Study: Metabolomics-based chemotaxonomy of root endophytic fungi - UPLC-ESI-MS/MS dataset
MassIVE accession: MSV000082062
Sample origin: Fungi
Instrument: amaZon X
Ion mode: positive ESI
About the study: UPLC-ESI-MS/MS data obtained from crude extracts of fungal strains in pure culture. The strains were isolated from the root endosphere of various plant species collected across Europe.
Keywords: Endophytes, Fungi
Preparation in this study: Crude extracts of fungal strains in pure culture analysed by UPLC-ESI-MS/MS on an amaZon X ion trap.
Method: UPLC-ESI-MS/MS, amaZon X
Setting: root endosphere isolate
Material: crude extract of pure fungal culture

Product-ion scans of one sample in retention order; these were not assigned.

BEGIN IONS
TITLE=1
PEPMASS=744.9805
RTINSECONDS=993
606.334 63
663.399 170
664.407 999
665.356 340
666.385 44
699.366 47
700.460 70
720.365 71
727.459 62
743.242 57
END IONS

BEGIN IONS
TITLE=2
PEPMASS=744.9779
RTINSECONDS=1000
248.053 59
285.161 45
309.178 45
322.991 80
421.116 72
459.178 42
479.116 92
603.648 99
607.401 53
629.928 46
648.335 60
661.346 66
662.241 185
663.338 65
664.016 188
664.338 999
664.537 71
665.350 253
677.585 44
699.616 49
702.428 58
727.489 95
END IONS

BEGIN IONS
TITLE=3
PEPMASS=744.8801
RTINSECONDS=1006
321.145 53
463.101 116
464.115 95
465.085 111
471.240 152
487.365 63
496.866 301
516.272 115
537.240 53
546.995 111
551.490 72
552.192 196
577.491 135
603.117 106
603.347 362
607.178 85
608.380 218
656.428 192
660.429 95
662.326 102
663.186 305
663.423 558
663.961 49
664.366 999
664.581 240
665.361 707
666.644 134
677.522 156
688.336 182
698.293 348
705.553 154
726.018 70
727.471 265
729.243 106
729.803 200
743.360 243
END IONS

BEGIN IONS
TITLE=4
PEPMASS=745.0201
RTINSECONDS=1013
237.053 169
254.991 171
264.741 92
311.084 149
321.022 175
352.959 90
406.835 367
412.992 129
449.116 284
463.034 185
489.082 384
489.272 341
535.691 166
541.560 100
544.240 110
546.179 136
557.053 273
576.273 141
603.366 150
603.563 89
604.528 100
607.271 130
661.204 160
661.586 275
662.054 275
662.992 142
663.415 93
664.364 999
664.693 155
665.355 640
677.147 186
677.340 140
699.553 156
725.350 129
727.740 113
743.229 259
END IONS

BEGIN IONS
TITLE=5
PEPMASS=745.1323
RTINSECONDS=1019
325.991 369
338.960 175
410.052 143
411.116 999
412.337 273
462.932 434
463.243 320
489.132 826
543.084 212
544.240 126
564.530 390
573.355 334
595.240 484
602.427 159
603.497 420
604.594 382
608.240 114
609.242 200
631.491 136
633.335 153
655.522 256
661.274 919
662.335 117
663.177 120
663.547 507
664.055 304
664.476 782
665.307 152
671.241 290
699.315 451
701.899 249
709.334 199
725.552 170
727.384 271
728.582 773
743.182 219
END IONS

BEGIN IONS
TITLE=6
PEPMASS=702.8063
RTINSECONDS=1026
244.053 311
259.178 170
265.990 211
292.897 461
308.022 180
328.022 426
334.042 237
394.147 343
408.054 302
426.180 556
436.084 327
447.115 175
452.120 678
453.178 327
474.022 179
482.239 263
485.178 262
494.178 179
504.152 404
539.369 186
560.460 239
563.316 328
576.429 177
619.240 218
633.491 214
637.366 600
654.528 660
655.554 247
656.360 575
672.436 999
673.647 781
674.402 353
681.566 329
683.594 633
684.445 283
684.840 506
END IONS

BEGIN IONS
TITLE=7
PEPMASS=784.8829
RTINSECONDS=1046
218.896 377
264.926 210
408.772 369
410.933 371
426.991 569
427.182 681
469.238 151
511.244 141
522.240 110
530.178 999
560.803 311
640.418 358
643.396 450
689.304 595
701.710 486
702.209 374
702.772 990
722.522 162
737.179 260
738.241 696
746.709 300
762.396 226
767.167 57
767.548 102
768.522 324
END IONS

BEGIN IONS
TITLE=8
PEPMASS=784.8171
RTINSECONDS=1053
389.959 648
498.209 166
502.115 132
503.238 135
569.116 207
601.397 999
622.179 423
627.458 208
654.866 789
702.928 565
719.458 209
765.335 355
END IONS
